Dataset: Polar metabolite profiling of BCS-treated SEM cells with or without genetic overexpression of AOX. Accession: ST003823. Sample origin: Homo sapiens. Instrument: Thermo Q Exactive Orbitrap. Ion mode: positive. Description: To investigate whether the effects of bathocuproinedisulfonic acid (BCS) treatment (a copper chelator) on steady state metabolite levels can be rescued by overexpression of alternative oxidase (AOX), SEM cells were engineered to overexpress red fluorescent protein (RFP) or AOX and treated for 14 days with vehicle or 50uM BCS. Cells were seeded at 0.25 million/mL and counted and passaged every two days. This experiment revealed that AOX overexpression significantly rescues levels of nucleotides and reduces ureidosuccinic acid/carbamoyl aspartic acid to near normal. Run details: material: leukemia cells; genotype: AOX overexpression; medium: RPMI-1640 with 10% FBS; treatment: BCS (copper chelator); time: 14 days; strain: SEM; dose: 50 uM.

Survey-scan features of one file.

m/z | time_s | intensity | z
133.031 | 385 | 4.0e6 | 1
155.068 | 385 | 1.2e6 | -
109.063 | 386 | 1.4e6 | -
158.067 | 386 | 1.3e6 | -
104.053 | 386 | 6.8e5 | -
414.004 | 395 | 2.4e6 | 1
418.959 | 395 | 2.3e6 | 1
814.927 | 395 | 1.0e6 | 1
152.056 | 406 | 3.0e6 | 1
113.107 | 406 | 1.1e6 | 1
104.070 | 412 | 7.4e5 | -
158.154 | 417 | 1.1e6 | 1
129.102 | 421 | 2.2e6 | 1
203.138 | 421 | 6.9e5 | 1
120.065 | 424 | 1.2e7 | 1
173.201 | 426 | 9.9e5 | -
185.092 | 426 | 7.8e5 | 1
165.050 | 426 | 7.2e5 | 1
88.112 | 429 | 1.4e6 | 1
219.097 | 429 | 8.3e5 | 1
388.985 | 430 | 1.6e6 | 1
191.102 | 430 | 8.0e5 | -
130.050 | 430 | 7.4e5 | -
139.050 | 430 | 6.5e5 | -
124.100 | 432 | 8.0e6 | -
118.086 | 432 | 7.7e6 | 1
282.082 | 432 | 6.5e6 | 1
257.076 | 432 | 5.5e6 | 1
77.091 | 432 | 2.4e6 | -
275.087 | 432 | 1.6e6 | 1
72.081 | 432 | 1.1e6 | 1
194.048 | 432 | 1.0e6 | 1
256.092 | 432 | 9.1e5 | 1
230.185 | 432 | 9.1e5 | 1
418.959 | 433 | 1.8e6 | -
367.003 | 433 | 1.7e6 | 1
414.004 | 433 | 1.5e6 | 1
337.030 | 433 | 1.4e6 | 1
303.081 | 433 | 1.1e6 | 1
538.003 | 433 | 7.6e5 | 1
116.070 | 435 | 1.3e8 | 1
122.084 | 435 | 2.1e7 | -
170.092 | 435 | 3.7e6 | 1
74.096 | 436 | 1.2e6 | -
160.133 | 436 | 6.5e5 | 1
88.075 | 438 | 1.1e6 | 1
116.067 | 439 | 1.6e6 | -
121.081 | 439 | 1.1e6 | -
156.101 | 439 | 7.8e5 | 1
70.065 | 441 | 5.0e6 | 1
75.075 | 441 | 1.7e6 | -
171.149 | 441 | 1.2e6 | -
116.070 | 442 | 2.0e8 | 1
122.084 | 442 | 3.3e7 | -
117.074 | 442 | 1.2e7 | 1
378.137 | 444 | 4.0e6 | 1
130.159 | 444 | 9.6e5 | -
263.075 | 445 | 4.2e6 | 1
245.065 | 445 | 1.3e6 | 1
149.023 | 445 | 7.6e5 | -
182.081 | 454 | 1.5e7 | 1
136.075 | 454 | 3.9e6 | 1
165.054 | 454 | 3.8e6 | 1
130.067 | 454 | 1.9e6 | -
123.044 | 454 | 1.1e6 | 1
454.175 | 454 | 8.8e5 | 1
192.108 | 456 | 2.9e7 | -
174.084 | 456 | 6.5e6 | -
145.099 | 456 | 5.8e6 | -
191.105 | 456 | 1.8e6 | -
127.076 | 456 | 1.2e6 | -
156.074 | 456 | 1.1e6 | -
256.092 | 457 | 3.0e6 | 1
170.092 | 459 | 2.6e6 | 1
128.070 | 459 | 6.5e5 | 1
206.102 | 460 | 2.9e6 | 1
162.112 | 472 | 1.2e7 | 1
146.117 | 477 | 2.9e6 | 1
175.107 | 480 | 1.3e6 | -
166.053 | 482 | 1.3e6 | -
175.107 | 485 | 2.6e6 | 1
166.053 | 486 | 6.3e6 | 1
174.039 | 486 | 1.0e6 | -
172.067 | 489 | 1.6e6 | -
198.089 | 489 | 1.3e6 | 1
385.126 | 491 | 6.8e5 | 1
204.086 | 495 | 2.9e6 | 1
74.096 | 495 | 2.7e6 | 1
212.095 | 497 | 1.7e7 | 1
247.057 | 497 | 1.1e7 | 1
174.039 | 497 | 1.0e7 | 1
269.039 | 497 | 3.3e6 | 1
210.060 | 497 | 2.3e6 | 1
319.003 | 497 | 2.2e6 | 1
203.066 | 497 | 2.0e6 | 1
209.076 | 497 | 1.6e6 | 1
232.081 | 497 | 1.6e6 | 1
190.034 | 497 | 1.5e6 | 1
202.034 | 497 | 1.5e6 | 1
104.070 | 497 | 1.5e6 | 1
438.098 | 497 | 1.4e6 | 1
717.054 | 497 | 1.2e6 | 1
208.045 | 497 | 1.2e6 | 1
338.340 | 497 | 9.5e5 | 1
446.051 | 497 | 9.3e5 | -
146.044 | 497 | 9.2e5 | -
319.018 | 497 | 8.6e5 | 1
444.054 | 497 | 8.4e5 | -
156.029 | 497 | 7.9e5 | -
173.020 | 497 | 7.5e5 | -
239.138 | 497 | 7.3e5 | 1
155.045 | 497 | 6.5e5 | -
192.050 | 498 | 4.2e7 | 1
323.010 | 498 | 6.5e6 | 1
337.029 | 498 | 2.7e6 | 1
713.060 | 498 | 2.6e6 | 1
711.063 | 498 | 2.3e6 | 1
338.048 | 498 | 1.8e6 | -
214.032 | 498 | 1.5e6 | 1
340.045 | 498 | 1.5e6 | -
225.071 | 498 | 1.4e6 | 1
709.066 | 498 | 1.1e6 | 1
336.051 | 498 | 1.1e6 | -
344.992 | 498 | 1.0e6 | -
191.066 | 498 | 9.4e5 | 1
148.060 | 498 | 8.2e5 | -
177.043 | 498 | 7.1e5 | -
179.040 | 498 | 7.1e5 | -
342.042 | 498 | 7.0e5 | -
173.055 | 498 | 6.9e5 | -
232.042 | 500 | 4.4e6 | 1
230.026 | 500 | 1.3e6 | 1
410.071 | 503 | 7.5e5 | 1
258.109 | 509 | 6.4e5 | 1
116.070 | 512 | 1.2e6 | -
418.959 | 512 | 7.1e5 | -
141.999 | 513 | 8.3e5 | -
203.066 | 516 | 9.1e5 | 1
156.076 | 516 | 8.2e5 | -
120.065 | 519 | 1.0e7 | 1
102.055 | 519 | 1.8e6 | 1
125.076 | 521 | 6.0e6 | -
74.060 | 521 | 1.1e6 | -
107.065 | 521 | 7.8e5 | -
78.067 | 521 | 7.3e5 | -
156.076 | 525 | 1.4e7 | 1
132.075 | 525 | 7.4e6 | -
110.071 | 525 | 7.8e5 | -
165.087 | 527 | 2.6e7 | 1
118.079 | 527 | 2.7e6 | -
164.084 | 527 | 1.1e6 | -
132.065 | 528 | 6.9e7 | 1
133.068 | 528 | 4.4e6 | 1
86.060 | 528 | 1.7e6 | 1
94.062 | 528 | 7.7e5 | -
132.076 | 531 | 2.3e7 | 1
74.096 | 531 | 1.4e6 | -
355.066 | 531 | 9.9e5 | 1
189.196 | 533 | 1.3e6 | -
441.160 | 534 | 2.9e7 | 1
165.087 | 536 | 2.1e7 | -
104.107 | 536 | 1.1e7 | 1
90.055 | 536 | 8.7e6 | 1
94.062 | 536 | 4.4e6 | -
129.066 | 536 | 1.1e6 | -
249.107 | 536 | 9.4e5 | 1
442.126 | 536 | 7.3e5 | -
258.109 | 537 | 1.3e8 | 1
333.085 | 537 | 4.5e7 | -
336.088 | 537 | 7.3e6 | -
232.042 | 537 | 2.8e6 | -
143.056 | 537 | 2.2e6 | -
230.026 | 537 | 7.9e5 | -
231.097 | 537 | 7.9e5 | 1
124.999 | 537 | 6.9e5 | -
335.080 | 539 | 1.7e6 | -
319.018 | 539 | 1.7e6 | 1
345.054 | 539 | 8.7e5 | 1
666.128 | 539 | 6.9e5 | 1
337.029 | 540 | 4.9e6 | 1
174.039 | 540 | 3.5e6 | 1
126.022 | 542 | 2.6e7 | 1
192.050 | 542 | 5.7e6 | 1
251.036 | 542 | 2.0e6 | 1
210.060 | 542 | 1.5e6 | 1
113.023 | 542 | 7.9e5 | -
148.003 | 542 | 6.7e5 | -
501.065 | 542 | 6.6e5 | 1
199.021 | 543 | 5.0e6 | 1
95.012 | 543 | 3.4e6 | 1
323.093 | 543 | 8.8e5 | -
177.039 | 545 | 3.8e7 | 1
141.018 | 545 | 9.2e6 | 1
129.018 | 545 | 5.3e6 | 1
194.065 | 545 | 3.7e6 | 1
110.027 | 545 | 3.4e6 | 1
368.080 | 545 | 2.5e6 | 1
159.028 | 545 | 8.7e5 | -
84.044 | 548 | 4.8e6 | -
237.005 | 548 | 1.3e6 | -
